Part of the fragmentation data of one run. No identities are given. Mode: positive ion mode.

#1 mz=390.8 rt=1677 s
strong (>30%): 148.9 166.6 278.7
medium (5-30%): 260.3
weak (<5%): 111.5 112.4 162.8 180.6 259.3 277.8

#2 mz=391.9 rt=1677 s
strong (>30%): 148.9 166.7 260.3 278.6
medium (5-30%): 112.4 258.9
weak (<5%): 162.8 180.6 277.5 279.7

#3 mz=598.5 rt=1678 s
strong (>30%): 541.7
medium (5-30%): 242.6 297.9 298.9 305.5 306.3 354.2 355.1 361.8 362.6 410.7 417.6 418.4 466.8 484.7 485.6 578.8
weak (<5%): 243.4 249.4 468.0 498.5 580.0

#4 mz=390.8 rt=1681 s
strong (>30%): 148.9 166.7 278.7
medium (5-30%): 260.4
weak (<5%): 162.8 180.7 278.0

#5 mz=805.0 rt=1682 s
strong (>30%): 413.0 414.0
medium (5-30%): 608.8
weak (<5%): 300.8 429.4 523.1 574.4 786.0

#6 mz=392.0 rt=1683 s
strong (>30%): 148.9 166.7 260.4 278.6
medium (5-30%): 112.5 180.5
weak (<5%): 162.9 258.7 259.4 279.7

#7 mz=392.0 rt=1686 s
strong (>30%): 148.9 166.6 260.3 278.6
medium (5-30%): 180.7 278.0
weak (<5%): 112.6 162.8 259.5 279.6

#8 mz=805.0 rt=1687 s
strong (>30%): 413.0 414.0
medium (5-30%): 381.8 608.7 805.4
weak (<5%): 412.3 506.6 766.8

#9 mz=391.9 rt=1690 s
strong (>30%): 148.9 166.6 260.4 278.6
medium (5-30%): 259.5
weak (<5%): 112.5 162.8 180.6 279.7

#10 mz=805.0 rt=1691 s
strong (>30%): 413.0 414.0
medium (5-30%): 412.4 551.1 748.0 759.0 788.0
weak (<5%): 424.4 552.7 609.2 630.1 758.3 805.3

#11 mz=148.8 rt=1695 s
strong (>30%): 116.6 148.9
medium (5-30%): 84.6 102.5 134.2
weak (<5%): 101.6 110.8 130.4 138.8

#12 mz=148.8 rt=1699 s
strong (>30%): 116.5 148.9
medium (5-30%): 104.7 120.6 134.3
weak (<5%): 80.6 87.9 92.8 103.2 106.9 129.7 133.6 146.8

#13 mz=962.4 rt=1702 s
strong (>30%): 795.7 925.7 962.5
medium (5-30%): 355.4 369.4 505.8 525.2 627.0 629.9 633.4 636.2 650.4 704.9 759.0 760.4 766.3 831.2 928.1 930.5 943.3 944.8 953.3

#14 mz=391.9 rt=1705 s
strong (>30%): 148.9 166.6 278.6
medium (5-30%): 112.5 260.3
weak (<5%): 259.2 279.9

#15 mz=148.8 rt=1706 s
strong (>30%): 116.6 148.8
medium (5-30%): 115.6 129.8 134.3
weak (<5%): 84.7 93.0 101.7 104.5 129.1 130.6 131.7

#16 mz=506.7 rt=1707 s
strong (>30%): 260.6 354.5 361.4 368.2 375.6 393.9 398.0 404.5 412.6 428.0 440.1 452.2 461.3 474.5 475.7 478.4 479.1 480.9 482.6 487.7 490.2 494.3

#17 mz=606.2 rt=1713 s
strong (>30%): 493.2 549.4
medium (5-30%): 362.6 410.2 418.8 494.1 550.2 594.9
weak (<5%): 418.0 425.9 596.1

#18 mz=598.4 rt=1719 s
strong (>30%): 354.7 410.7 485.5 541.4 542.1 579.9
medium (5-30%): 186.6 242.5 298.5 299.2 305.8 355.8 362.1 390.8 409.7 411.3 417.9 466.6 467.8 484.6 579.0 581.0

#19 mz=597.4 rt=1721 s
strong (>30%): 354.5 410.3 466.8 485.0 541.3 579.0
medium (5-30%): 186.5 242.5 298.4 310.5 353.7 361.6 372.2 402.0 409.6 411.0 418.0 448.5 466.2 484.1 580.0 595.5

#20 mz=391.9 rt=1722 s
strong (>30%): 148.9 166.6 278.6
medium (5-30%): 260.3
weak (<5%): 112.6 277.7

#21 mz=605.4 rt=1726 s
strong (>30%): 493.1 549.2 595.0
medium (5-30%): 362.6 410.0 418.5 425.4 482.8 595.9
weak (<5%): 278.6 305.9 313.5 369.7 416.7 417.7 437.1 605.1

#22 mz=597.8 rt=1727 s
strong (>30%): 354.4 485.0 541.2 578.8
medium (5-30%): 177.7 186.4 242.4 297.9 298.6 305.8 345.9 355.2 361.9 402.1 409.8 410.5 417.6 448.5 466.6 467.7 483.9 579.9

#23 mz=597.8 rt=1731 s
strong (>30%): 354.5 541.3 578.9
medium (5-30%): 242.5 298.7 355.2 390.8 402.5 409.2 410.1 410.8 417.7 466.8 484.9 485.5 579.9 596.2
weak (<5%): 372.0 448.4 467.7 483.7 581.0

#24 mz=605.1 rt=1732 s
strong (>30%): 492.9 549.1 595.0
medium (5-30%): 306.5 362.0 410.0 418.4 425.3 482.9
weak (<5%): 278.6 353.9 369.8 370.6 380.9 416.6 436.9 582.3 605.0

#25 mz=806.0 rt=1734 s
strong (>30%): 412.9 414.1 610.0 616.7 806.4
medium (5-30%): 300.8 406.2 415.0 491.5 494.4 651.0 664.5 674.5 685.1 691.1 727.9 731.0 758.9 769.1
weak (<5%): 755.9 770.3 788.0

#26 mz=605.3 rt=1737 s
strong (>30%): 493.1 549.2 594.9
medium (5-30%): 362.3 369.6 410.1 418.2 425.7 436.9 482.9
weak (<5%): 278.7 306.3 353.9 418.9 464.3 596.0

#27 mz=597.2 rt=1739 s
strong (>30%): 242.5 298.4 354.5 466.8 541.1 578.9
medium (5-30%): 186.5 305.8 345.9 352.9 361.7 372.2 409.8 410.7 417.6 448.4 480.7 483.3 484.3 485.2 579.9 595.6

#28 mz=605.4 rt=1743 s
strong (>30%): 493.1 549.2 594.9
medium (5-30%): 306.3 362.4 410.1 417.6 418.6 437.1 596.0
weak (<5%): 354.2 370.4 425.9 482.9 605.1

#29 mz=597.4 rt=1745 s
strong (>30%): 298.5 354.4 410.2 466.6 485.2 541.2 578.9 579.9
medium (5-30%): 178.0 242.3 328.3 353.4 361.4 362.0 390.8 401.8 407.8 417.4 448.5 467.6 483.8 498.2

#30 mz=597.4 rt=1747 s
strong (>30%): 298.4 354.6 410.1 466.8 485.2 541.3 579.0
medium (5-30%): 186.4 242.7 299.1 345.9 353.4 361.6 372.3 409.0 410.9 417.8 467.9 484.1 580.0 593.8 595.8

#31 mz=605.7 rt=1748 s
strong (>30%): 493.1 549.2
medium (5-30%): 410.0 418.4 594.9
weak (<5%): 362.6 410.6 419.2 425.4 437.0 596.1

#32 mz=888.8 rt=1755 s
strong (>30%): 518.2 746.3 799.8 822.4 857.3 887.0 888.6
medium (5-30%): 256.6 278.8 475.8 628.9 631.1 640.9 665.0 692.8 756.3 757.9 777.0 821.7 826.7 852.6 869.8

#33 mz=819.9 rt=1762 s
strong (>30%): 257.8 380.2 468.0 478.5 491.4 596.9 629.0 685.3 688.6 706.5 755.8 801.2 802.1 810.1 820.3
medium (5-30%): 427.7 428.9 486.5 615.7 624.7 632.4 661.8

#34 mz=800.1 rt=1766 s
strong (>30%): 340.5 501.0 541.4 686.5 768.5 800.0
medium (5-30%): 552.9 653.0 755.9

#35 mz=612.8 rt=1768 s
strong (>30%): 238.6 417.2 513.1 571.4 613.0
medium (5-30%): 193.1 248.6 305.9 352.9 354.4 360.5 391.0 460.5 463.0 496.9 498.5 504.2 541.2 546.8 592.3 608.6

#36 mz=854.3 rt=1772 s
strong (>30%): 462.7 480.4 489.7 846.0 854.0
medium (5-30%): 334.5 478.5 479.4 537.3 655.7 689.4 707.1 734.9 774.5 787.9 824.2 829.1 835.1
weak (<5%): 816.7

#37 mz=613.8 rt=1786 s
strong (>30%): 417.5 462.7 498.5 556.9 574.9 610.8
medium (5-30%): 193.6 249.6 255.7 257.5 324.5 361.8 368.7 386.5 390.2 391.9 418.2 436.9 462.0 476.8 480.6 529.3

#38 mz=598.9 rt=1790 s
strong (>30%): 542.0
medium (5-30%): 242.5 243.5 298.3 300.0 354.5 355.5 356.5 362.3 402.6 410.4 411.4 418.8 467.9 468.9 484.6 485.5 486.2 542.7 579.0 580.1 581.0

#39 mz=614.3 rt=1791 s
strong (>30%): 278.4 314.8 499.0 499.6 568.8 611.3
medium (5-30%): 259.5 288.1 341.0 456.7 457.7 463.8 500.8 519.1 552.5 557.2 558.0 564.5 569.9 575.1 591.2 592.9

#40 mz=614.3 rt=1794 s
strong (>30%): 306.2 418.0 456.4 463.8 498.5 499.6 557.5 567.8 568.8 610.6 611.7 614.1
medium (5-30%): 249.6 324.8 350.6 418.8 464.8 502.1 575.1 576.0 577.3 581.7

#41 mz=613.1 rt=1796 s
strong (>30%): 320.3 498.8 610.8 613.0
medium (5-30%): 390.6 417.8 461.7 462.5 545.5 548.4 574.4 603.5 610.0
weak (<5%): 575.1

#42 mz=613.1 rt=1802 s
strong (>30%): 462.8 552.7 574.9
medium (5-30%): 193.6 285.8 350.3 377.1 416.9 417.7 418.3 448.5 461.8 475.7 477.1 497.9 498.6 500.4 526.2 528.4 586.8 609.9 613.2

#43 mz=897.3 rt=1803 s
strong (>30%): 505.9 897.4
medium (5-30%): 282.7 333.0 393.8 414.1 475.5 476.2 506.9 516.5 522.2 585.2 641.2 701.7 711.3 725.1 767.3 785.1 797.2 812.7 833.7 881.4

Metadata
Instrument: LCQ Advantage
Sample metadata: treatment: untreated; run type: medium control
Study: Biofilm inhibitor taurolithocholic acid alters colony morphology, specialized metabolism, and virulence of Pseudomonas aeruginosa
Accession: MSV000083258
